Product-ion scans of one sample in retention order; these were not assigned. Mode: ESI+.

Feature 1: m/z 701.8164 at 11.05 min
117.0964: 4
380.2512: 4
389.2548: 4
402.2640: 3
409.2708: 4
431.2844: 5
433.2804: 4
438.2920: 5
447.2968: 5
460.3050: 4
467.3125: 4
489.3244: 4
491.3213: 4
505.3375: 4
518.3481: 3
549.3645: 3
563.3799: 4
607.4059: 3
621.4214: 4
665.4485: 4
679.4639: 5
701.8168: 100

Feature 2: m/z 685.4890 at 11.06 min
117.0962: 51
157.1280: 34
175.1388: 44
233.1796: 37
380.2509: 50
389.2545: 68
409.2709: 59
409.7725: 36
438.2928: 76
438.7926: 36
447.2957: 100
467.3131: 73
467.8152: 37
496.3358: 50
505.3385: 81
525.3558: 45
563.3791: 74
621.4202: 81
679.4639: 96
680.4677: 35
682.1355: 37
682.4675: 71

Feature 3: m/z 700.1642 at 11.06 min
117.0962: 93
175.1381: 72
389.2537: 79
402.2638: 70
409.2706: 66
431.2830: 72
433.2799: 79
438.2920: 71
447.2955: 100
460.3055: 81
467.3129: 69
491.3227: 78
505.3397: 85
518.3469: 67
549.3643: 66
563.3778: 80
607.4067: 71
621.4218: 81
665.4475: 86
679.4621: 87
696.7162: 75
696.9649: 67

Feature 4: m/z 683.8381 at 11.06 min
117.0965: 52
175.1378: 48
351.2288: 32
380.2513: 60
389.2550: 77
409.2710: 89
409.7723: 33
438.2921: 89
438.7942: 37
447.2954: 100
467.3118: 87
467.8133: 35
496.3337: 70
496.8353: 35
505.3376: 83
525.3551: 46
554.3770: 33
563.3794: 76
621.4216: 86
679.4626: 90
680.4683: 32
682.1370: 45

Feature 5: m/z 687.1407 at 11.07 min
117.0967: 5
175.1378: 3
380.2500: 5
389.2547: 6
409.2701: 8
409.7724: 3
438.2916: 8
438.7942: 4
447.2957: 8
467.3132: 8
467.8139: 4
496.3336: 6
496.8347: 3
505.3369: 7
525.3544: 5
525.8554: 3
554.3751: 3
563.3782: 7
621.4200: 7
679.4639: 7
680.4662: 3
687.1407: 100

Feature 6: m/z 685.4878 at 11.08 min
117.0970: 54
175.1377: 47
233.1792: 32
313.2035: 30
380.2498: 44
389.2541: 73
409.2709: 70
409.7727: 35
438.2915: 73
438.7923: 39
447.2960: 100
467.3116: 76
467.8139: 36
496.3336: 56
496.8362: 30
505.3383: 86
525.3544: 43
554.3758: 30
563.3788: 72
621.4209: 88
679.4623: 97
680.4658: 33

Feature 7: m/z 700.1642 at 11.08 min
117.0966: 93
175.1373: 75
389.2547: 70
402.2620: 64
409.2701: 65
431.2848: 81
433.2793: 77
438.2917: 70
447.2958: 100
460.3040: 89
467.3127: 77
489.3249: 68
491.3234: 80
505.3370: 85
549.3627: 63
563.3779: 83
607.4053: 75
621.4219: 86
665.4464: 86
679.4647: 96
696.7145: 78
696.9655: 65

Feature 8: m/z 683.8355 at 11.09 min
117.0962: 52
175.1379: 46
186.1293: 32
351.2289: 39
380.2513: 61
389.2546: 79
409.2702: 80
409.7722: 31
438.2922: 89
438.7932: 40
447.2955: 97
467.3130: 78
467.8153: 39
496.3327: 64
496.8339: 33
505.3376: 85
525.3539: 49
554.3751: 34
563.3788: 73
621.4211: 86
679.4611: 100
680.4641: 33

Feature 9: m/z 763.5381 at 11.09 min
99.0866: 60
115.0805: 47
117.0967: 100
157.1277: 78
175.1384: 81
233.1799: 51
389.2538: 56
391.2338: 54
409.2704: 50
438.2917: 62
439.2844: 53
447.2935: 70
467.3109: 49
468.3034: 63
497.3234: 62
563.3757: 51
621.4214: 44
679.4635: 52
681.4403: 44
737.5037: 48
739.4843: 63
760.1813: 43

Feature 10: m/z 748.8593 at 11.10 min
99.0861: 55
117.0963: 100
175.1374: 75
233.1783: 52
389.2516: 52
409.2709: 54
417.2654: 56
438.2917: 57
446.2862: 63
447.2952: 68
463.2907: 49
467.3097: 55
475.3053: 48
504.3287: 64
505.3358: 56
563.3769: 66
621.4191: 62
679.4581: 59
695.4541: 55
737.5006: 67
745.5067: 56
745.8390: 67

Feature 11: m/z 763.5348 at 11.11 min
117.0957: 98
157.1271: 47
175.1383: 100
389.2536: 48
391.2321: 44
409.2695: 51
410.2607: 54
438.2893: 46
439.2806: 52
447.2947: 63
467.3117: 58
468.2974: 61
497.3220: 51
505.3351: 60
526.3456: 48
555.3632: 47
563.3748: 54
621.4166: 71
679.4570: 51
681.4398: 45
737.5003: 58
739.4824: 43

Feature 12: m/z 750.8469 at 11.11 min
117.0965: 6
157.1266: 4
175.1373: 5
389.2546: 5
409.2675: 5
417.2654: 5
438.2883: 5
446.2893: 7
447.2947: 8
467.3134: 6
475.3077: 6
496.3308: 4
504.3288: 5
505.3345: 5
533.3515: 5
562.3701: 5
563.3766: 5
621.4168: 5
679.4601: 5
695.4589: 4
737.5005: 5
750.8459: 100

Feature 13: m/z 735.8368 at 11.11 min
117.0960: 6
175.1358: 4
409.2712: 5
419.2617: 4
424.2747: 5
438.2892: 4
447.2946: 5
453.2944: 6
467.3131: 4
482.3175: 6
511.3364: 5
540.3569: 4
563.3789: 4
621.4188: 5
651.4266: 4
679.4625: 4
686.8024: 5
687.1385: 6
687.4695: 5
709.4702: 5
716.4923: 4
735.8364: 100

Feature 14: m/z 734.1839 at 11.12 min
117.0957: 41
157.1266: 22
175.1382: 28
389.2526: 24
419.2609: 24
438.2899: 22
447.2933: 30
453.2948: 33
467.3098: 23
477.3061: 28
482.3154: 27
511.3361: 25
593.3854: 24
679.4619: 25
686.8034: 46
687.1383: 48
687.4694: 27
709.4700: 28
730.8296: 75
731.1635: 100
731.5002: 58
731.8323: 28

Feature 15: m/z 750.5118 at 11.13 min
99.0859: 3
117.0956: 5
175.1377: 4
389.2533: 3
409.2700: 3
417.2674: 4
438.2916: 4
446.2882: 4
447.2942: 4
467.3120: 4
475.3095: 5
496.3331: 3
504.3290: 4
505.3342: 4
533.3492: 4
562.3730: 3
563.3766: 4
621.4204: 4
679.4600: 4
695.4564: 3
737.5020: 4
750.5123: 100

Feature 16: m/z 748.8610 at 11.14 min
99.0859: 62
117.0958: 96
175.1370: 100
233.1782: 61
389.2535: 59
409.2707: 54
417.2670: 65
438.2908: 59
446.2874: 70
447.2918: 81
463.2890: 52
467.3112: 52
475.3080: 64
504.3287: 75
504.8322: 49
505.3342: 67
533.3486: 62
563.3751: 65
621.4198: 67
679.4584: 69
695.4551: 58
737.5002: 78

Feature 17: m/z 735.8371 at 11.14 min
117.0961: 5
175.1373: 4
389.2518: 4
395.2529: 4
409.2700: 4
419.2640: 3
424.2742: 4
438.2917: 5
447.2944: 6
453.2934: 5
467.3116: 4
482.3165: 4
496.3307: 4
505.3367: 4
511.3352: 5
540.3577: 4
621.4222: 4
686.8050: 4
687.1357: 5
687.4712: 4
709.4695: 3
735.8372: 100

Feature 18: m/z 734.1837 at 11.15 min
117.0967: 91
175.1364: 64
389.2534: 74
409.2664: 52
419.2654: 61
424.2750: 58
438.2920: 56
447.2943: 71
453.2961: 55
467.3112: 54
482.3155: 69
505.3377: 54
511.3383: 55
563.3761: 58
621.4176: 61
651.4278: 65
686.8066: 77
687.1401: 100
709.4686: 67
730.8331: 54
731.1657: 96
731.4950: 52

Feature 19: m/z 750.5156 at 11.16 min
117.0967: 5
157.1275: 3
388.2479: 3
389.2543: 3
409.2723: 4
417.2708: 4
438.2925: 4
446.2894: 5
447.2971: 5
467.3160: 4
475.3096: 5
496.3335: 3
504.3320: 4
505.3393: 4
533.3536: 3
562.3736: 3
563.3802: 4
621.4203: 3
679.4624: 4
695.4594: 3
737.5110: 4
750.5159: 100

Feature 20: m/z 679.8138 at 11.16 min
99.0871: 25
108.0925: 25
115.0810: 27
117.0967: 91
157.1090: 30
157.1273: 37
175.1381: 55
186.1296: 25
233.1794: 32
313.2029: 26
380.2496: 42
389.2552: 79
409.2720: 63
438.2935: 72
447.2970: 100
467.3130: 60
496.3360: 56
505.3383: 92
525.3572: 35
563.3796: 81
621.4214: 80
622.4263: 26

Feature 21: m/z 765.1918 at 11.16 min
117.0966: 5
157.1279: 4
175.1366: 5
380.2503: 4
409.2722: 4
410.2641: 4
438.2922: 4
439.2840: 4
447.2963: 5
467.3128: 5
468.3009: 5
496.3354: 4
497.3261: 6
505.3386: 4
526.3491: 4
555.3630: 4
563.3809: 4
584.3881: 4
621.4184: 4
679.4601: 4
737.5067: 5
765.1912: 100

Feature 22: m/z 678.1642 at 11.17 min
99.0863: 17
117.0962: 48
157.1266: 20
175.1384: 38
233.1802: 17
380.2505: 29
389.2544: 35
409.2690: 35
409.7751: 18
438.2912: 41
438.7959: 18
447.2964: 51
467.3152: 42
496.3346: 27
505.3374: 41
525.3534: 25
563.3790: 36
621.4193: 40
674.7025: 86
674.9538: 100
675.2034: 57
675.4553: 31

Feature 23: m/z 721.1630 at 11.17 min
117.0976: 5
186.1301: 4
380.2514: 5
389.2553: 4
402.2644: 4
431.2854: 5
433.2800: 4
438.2933: 6
447.2945: 5
460.3069: 6
467.3165: 5
489.3249: 6
505.3369: 5
525.3588: 5
665.4457: 6
701.4818: 14
701.8188: 16
702.1536: 9
702.4865: 5
718.7340: 4
718.9787: 4
721.1652: 100

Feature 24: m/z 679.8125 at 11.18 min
99.0866: 26
115.0804: 25
117.0965: 77
157.1268: 30
175.1375: 49
186.1286: 24
233.1787: 26
313.2028: 26
331.2124: 23
371.2435: 25
380.2514: 42
389.2554: 69
409.2714: 51
438.2919: 61
447.2961: 100
467.3126: 56
467.8143: 27
496.3325: 45
505.3376: 85
525.3558: 29
563.3802: 76
621.4208: 69

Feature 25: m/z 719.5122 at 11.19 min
117.0959: 19
175.1364: 15
389.2540: 16
402.2631: 14
431.2834: 15
438.2923: 17
447.2949: 21
460.3078: 20
467.3110: 19
496.3352: 14
505.3358: 19
563.3766: 16
607.4022: 17
621.4233: 17
665.4427: 15
679.4614: 18
701.4823: 33
701.8168: 32
716.1573: 54
716.4922: 100
716.8251: 54
717.1603: 26

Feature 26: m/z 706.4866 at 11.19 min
117.0975: 10
175.1373: 5
233.1802: 5
380.2495: 6
389.2543: 7
409.2679: 8
438.2921: 9
447.2976: 10
467.3122: 11
496.3354: 8
496.8377: 5
505.3362: 8
563.3799: 8
621.4193: 8
679.4625: 9
686.8064: 66
687.1404: 62
687.4767: 37
687.8092: 18
702.8221: 13
703.1517: 7
706.4881: 100

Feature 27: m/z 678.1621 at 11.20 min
99.0866: 15
117.0965: 36
175.1380: 31
233.1802: 19
380.2501: 33
389.2533: 34
409.2710: 32
438.2905: 33
438.7962: 14
447.2953: 42
467.3120: 32
467.8124: 16
496.3342: 32
505.3386: 35
525.3552: 17
554.3734: 16
563.3771: 28
621.4194: 26
674.7026: 92
674.9532: 100
675.2034: 53
675.4500: 29

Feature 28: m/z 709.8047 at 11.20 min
686.8065: 60
687.1407: 68
687.4747: 46
687.8099: 22
688.1463: 8
688.4797: 3
706.1535: 60
706.4883: 100
706.8230: 90
707.1569: 39
707.4869: 20
707.7204: 9
707.8257: 6
707.9725: 8
708.2258: 5

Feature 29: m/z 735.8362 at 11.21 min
117.0962: 5
175.1375: 3
389.2539: 3
395.2541: 3
409.2702: 3
419.2634: 3
424.2745: 5
438.2909: 4
447.2930: 4
453.2962: 5
467.3129: 3
482.3163: 4
496.3327: 3
505.3373: 3
511.3348: 4
540.3552: 3
563.3765: 3
621.4182: 4
651.4295: 3
679.4640: 4
709.4722: 3
735.8372: 100

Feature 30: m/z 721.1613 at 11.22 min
117.0967: 5
389.2544: 5
402.2629: 4
409.2688: 5
431.2839: 5
433.2802: 4
438.2897: 5
447.2948: 5
460.3036: 5
467.3114: 5
489.3240: 6
491.3209: 4
496.3304: 4
505.3340: 5
518.3447: 4
563.3780: 4
621.4155: 5
665.4486: 4
679.4598: 6
701.4777: 4
701.8141: 5
721.1614: 100

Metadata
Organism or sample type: Mus musculus
MS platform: impact
Preparation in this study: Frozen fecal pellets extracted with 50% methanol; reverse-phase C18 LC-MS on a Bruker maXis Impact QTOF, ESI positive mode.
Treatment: uninfected control
Infection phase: post
Time: day 90 post-infection
Material: feces
Method: LC-MS C18 positive ESI, maXis Impact
Health: healthy
Latitude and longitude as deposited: 32.84 N, 117.26 W
Extract: 50% methanol
Tags: Chagas, fecal, Trypanosoma cruzi
Accession: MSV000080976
